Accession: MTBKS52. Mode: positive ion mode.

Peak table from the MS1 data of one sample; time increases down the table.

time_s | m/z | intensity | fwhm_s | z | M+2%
981 | 391.287 | 1.4e1 | 4 | - | -
981 | 537.521 | 1.2e1 | 5 | - | -
982 | 582.596 | 2.9e1 | 5 | - | -
982 | 617.578 | 2.1e1 | 6 | - | -
982 | 596.623 | 2.0e1 | 5 | - | -
982 | 522.501 | 1.8e1 | 3 | - | -
982 | 112.087 | 1.7e1 | 8 | - | -
982 | 157.088 | 1.3e1 | 8 | - | -
982 | 407.332 | 1.1e1 | 7 | - | -
983 | 273.168 | 3.1e1 | 9 | - | -
983 | 618.584 | 2.2e1 | 4 | - | -
983 | 391.287 | 1.4e1 | 4 | - | -
983 | 541.553 | 9.1e0 | 3 | - | -
983 | 595.611 | 1.8e1 | 7 | - | -
983 | 714.653 | 7.1e0 | 4 | - | -
984 | 592.587 | 4.0e1 | 5 | - | -
984 | 566.571 | 3.0e1 | 10 | - | -
984 | 413.267 | 2.6e1 | 2 | - | -
984 | 593.583 | 2.1e1 | 4 | - | -
984 | 496.494 | 1.9e1 | 4 | - | -
984 | 660.644 | 1.5e1 | 5 | - | -
984 | 336.315 | 1.2e1 | 4 | - | -
984 | 539.580 | 8.6e0 | 5 | - | -
984 | 315.189 | 8.1e0 | 8 | - | -
984 | 602.557 | 1.6e1 | 4 | - | -
984 | 540.556 | 1.5e1 | 4 | - | -
984 | 837.585 | 1.4e1 | 4 | - | -
984 | 100.013 | 1.4e1 | 10 | - | -
984 | 663.675 | 1.3e1 | 7 | - | -
985 | 648.633 | 2.3e1 | 9 | - | -
985 | 101.010 | 9.1e0 | 5 | - | -
985 | 608.616 | 2.8e1 | 4 | - | -
985 | 158.966 | 1.8e1 | 2 | - | -
985 | 339.349 | 1.6e1 | 6 | - | -
985 | 684.621 | 1.1e1 | 4 | - | -
986 | 554.563 | 2.8e1 | 7 | - | -
986 | 217.111 | 1.8e1 | 9 | - | -
986 | 170.100 | 1.4e1 | 4 | - | -
986 | 625.626 | 8.1e0 | 5 | - | -
986 | 552.549 | 2.5e1 | 4 | - | -
986 | 453.790 | 1.8e1 | 5 | - | -
986 | 154.989 | 4.1e0 | 3 | - | -
987 | 113.967 | 1.7e1 | 13 | - | -
987 | 257.134 | 1.0e1 | 5 | - | -
987 | 642.588 | 7.1e0 | 3 | - | -
987 | 103.958 | 3.8e1 | 16 | - | -
987 | 494.817 | 2.3e1 | 6 | - | -
987 | 591.576 | 1.3e1 | 4 | - | -
987 | 515.405 | 6.5e0 | 4 | - | -
988 | 646.624 | 2.2e1 | 9 | - | -
988 | 609.614 | 1.5e1 | 9 | - | -
988 | 624.647 | 1.5e1 | 4 | - | -
988 | 553.529 | 1.4e1 | 5 | - | -
988 | 228.188 | 7.1e0 | 4 | - | -
988 | 635.643 | 1.0e1 | 4 | - | -
989 | 612.188 | 3.9e1 | 3 | - | -
989 | 142.099 | 1.2e1 | 7 | - | -
989 | 259.158 | 1.1e1 | 6 | - | -
989 | 596.598 | 3.1e1 | 4 | - | -
989 | 581.584 | 1.7e1 | 3 | - | -
989 | 647.623 | 1.5e1 | 4 | - | -
989 | 136.028 | 1.3e1 | 5 | - | -
990 | 624.201 | 3.2e1 | 9 | - | -
990 | 594.606 | 3.1e1 | 6 | - | -
990 | 563.519 | 1.1e1 | 4 | - | -
990 | 678.661 | 9.1e0 | 4 | - | -
990 | 570.597 | 8.1e0 | 4 | - | -
990 | 590.562 | 2.9e1 | 2 | - | -
990 | 623.633 | 1.9e1 | 3 | - | -
990 | 560.523 | 1.8e1 | 11 | - | -
990 | 636.636 | 1.4e1 | 3 | - | -
990 | 927.268 | 1.4e1 | 2 | - | -
990 | 522.506 | 1.3e1 | 6 | - | -
991 | 540.553 | 2.2e1 | 4 | - | -
991 | 149.934 | 1.2e1 | 14 | - | -
991 | 614.185 | 1.0e1 | 4 | - | -
991 | 698.660 | 7.1e0 | 4 | - | -
992 | 602.571 | 1.8e1 | 4 | - | -
992 | 102.091 | 1.5e1 | 5 | - | -
992 | 129.985 | 9.9e0 | 4 | - | -
992 | 158.959 | 9.0e0 | 6 | - | -
992 | 625.218 | 2.1e1 | 5 | - | -
992 | 538.528 | 2.0e1 | 7 | - | -
993 | 593.584 | 2.0e1 | 4 | - | -
993 | 140.999 | 1.7e1 | 7 | - | -
993 | 589.562 | 1.1e1 | 3 | - | -
993 | 498.499 | 1.0e1 | 3 | - | -
994 | 618.601 | 2.9e1 | 8 | - | -
994 | 103.961 | 2.4e1 | 8 | - | -
994 | 608.596 | 2.3e1 | 3 | - | -
994 | 637.653 | 1.6e1 | 5 | - | -
994 | 536.525 | 1.5e1 | 3 | - | -
994 | 113.971 | 1.3e1 | 4 | - | -
994 | 582.595 | 2.7e1 | 4 | - | -
994 | 566.567 | 2.4e1 | 9 | - | -
994 | 581.584 | 1.6e1 | 5 | - | -
995 | 594.597 | 3.3e1 | 6 | - | -
995 | 606.595 | 2.9e1 | 3 | - | -
995 | 672.641 | 1.3e1 | 4 | - | -
995 | 927.213 | 1.0e1 | 4 | - | -
995 | 443.339 | 1.6e1 | 5 | - | -
995 | 170.988 | 6.1e0 | 3 | - | -
996 | 186.980 | 1.3e1 | 5 | - | -
996 | 498.512 | 7.1e0 | 5 | - | -
996 | 147.935 | 2.2e1 | 4 | - | -
996 | 301.158 | 1.3e1 | 4 | - | -
996 | 226.957 | 1.3e1 | 4 | - | -
996 | 649.635 | 1.1e1 | 4 | - | -
997 | 540.540 | 2.0e1 | 5 | - | -
997 | 453.786 | 1.8e1 | 4 | - | -
997 | 129.992 | 1.4e1 | 4 | - | -
997 | 182.192 | 2.5e1 | 5 | - | -
997 | 592.591 | 2.4e1 | 7 | - | -
997 | 676.661 | 1.5e1 | 6 | - | -
997 | 570.463 | 8.3e0 | 5 | - | -
998 | 526.547 | 1.1e1 | 4 | - | -
998 | 531.382 | 1.8e1 | 8 | - | -
999 | 103.957 | 2.8e1 | 5 | - | -
999 | 604.588 | 2.2e1 | 3 | - | -
1000 | 576.549 | 2.3e1 | 4 | - | -
1000 | 611.181 | 1.8e1 | 4 | - | -
1000 | 605.601 | 1.4e1 | 4 | - | -
1000 | 150.024 | 7.1e0 | 5 | - | -
1001 | 549.531 | 8.1e0 | 4 | - | -
1001 | 783.571 | 4.2e1 | 4 | - | -
1001 | 575.412 | 1.0e1 | 4 | - | -
1001 | 111.517 | 9.1e0 | 5 | - | -
1002 | 610.178 | 1.3e1 | 8 | - | -
1002 | 105.953 | 1.1e1 | 12 | - | -
1002 | 637.637 | 1.1e1 | 6 | - | -
1002 | 487.376 | 1.5e1 | 4 | - | -
1002 | 658.609 | 1.2e1 | 4 | - | -
1003 | 616.574 | 1.6e1 | 3 | - | -
1003 | 149.930 | 9.9e0 | 5 | - | -
1003 | 551.525 | 8.1e0 | 5 | - | -
1003 | 548.517 | 1.9e1 | 5 | - | -
1003 | 102.091 | 1.6e1 | 7 | - | -
1003 | 355.285 | 1.3e1 | 3 | - | -
1003 | 556.588 | 1.1e1 | 3 | - | -
1004 | 608.612 | 2.5e1 | 3 | - | -
1004 | 399.309 | 2.3e1 | 8 | - | -
1004 | 524.528 | 1.9e1 | 5 | - | -
1005 | 592.584 | 3.0e1 | 5 | - | -
1005 | 173.078 | 1.4e1 | 5 | - | -
1005 | 580.584 | 3.1e1 | 4 | - | -
1005 | 103.959 | 2.2e1 | 4 | - | -
1005 | 642.585 | 1.4e1 | 4 | - | -
1006 | 553.550 | 1.0e1 | 6 | - | -
1006 | 589.557 | 7.1e0 | 6 | - | -
1006 | 171.157 | 7.1e0 | 4 | - | -
1006 | 604.588 | 2.1e1 | 7 | - | -
1006 | 676.679 | 2.0e1 | 5 | - | -
1006 | 158.965 | 1.5e1 | 7 | - | -
1006 | 690.670 | 1.3e1 | 6 | - | -
1006 | 110.019 | 1.1e1 | 7 | - | -
1007 | 182.189 | 2.9e1 | 7 | - | -
1007 | 594.599 | 2.7e1 | 6 | - | -
1007 | 590.560 | 2.2e1 | 5 | - | -
1007 | 157.085 | 1.0e1 | 3 | - | -
1007 | 359.236 | 1.7e1 | 5 | - | -
1007 | 170.101 | 1.2e1 | 3 | - | -
1007 | 688.666 | 1.2e1 | 3 | - | -
1007 | 577.565 | 1.0e1 | 5 | - | -
1008 | 143.960 | 1.7e1 | 5 | - | -
1008 | 674.664 | 1.6e1 | 7 | - | -
1008 | 628.557 | 1.0e1 | 7 | - | -
1008 | 331.218 | 7.1e0 | 3 | - | -
1009 | 648.633 | 2.2e1 | 3 | - | -
1009 | 129.990 | 1.8e1 | 16 | - | -
1009 | 355.283 | 1.6e1 | 9 | - | -
1009 | 184.989 | 1.5e1 | 5 | - | -
1009 | 640.680 | 1.0e1 | 3 | - | -
1009 | 662.660 | 1.0e1 | 5 | - | -
1009 | 199.183 | 5.1e0 | 4 | - | -
1009 | 539.159 | 2.3e1 | 6 | - | -
1009 | 563.533 | 1.2e1 | 4 | - | -
1010 | 550.187 | 3.0e1 | 5 | - | -
1010 | 508.484 | 1.3e1 | 2 | - | -
1010 | 555.564 | 1.2e1 | 3 | - | -
1010 | 533.480 | 1.0e1 | 6 | - | -
1010 | 618.604 | 1.9e1 | 4 | - | -
1010 | 265.961 | 1.8e1 | 4 | - | -
1011 | 592.578 | 3.0e1 | 5 | - | -
1011 | 648.644 | 2.0e1 | 5 | - | -
1011 | 534.515 | 1.8e1 | 4 | - | -
1011 | 149.934 | 1.4e1 | 2 | - | -
1011 | 619.606 | 1.4e1 | 9 | - | -
1011 | 609.620 | 1.1e1 | 3 | - | -
1011 | 575.412 | 1.0e1 | 4 | - | -
1011 | 549.514 | 9.1e0 | 4 | - | -
1011 | 112.112 | 5.1e0 | 5 | - | -
1011 | 552.548 | 3.0e1 | 5 | - | -
1011 | 566.571 | 2.8e1 | 5 | - | -
1011 | 392.296 | 1.9e1 | 5 | - | -
1012 | 338.342 | 3.9e1 | 5 | - | -
1012 | 582.597 | 2.7e1 | 10 | - | -
1012 | 632.628 | 2.4e1 | 5 | - | -
1012 | 536.518 | 2.0e1 | 16 | - | -
1012 | 579.581 | 1.4e1 | 4 | - | -
1012 | 105.957 | 1.2e1 | 20 | - | -
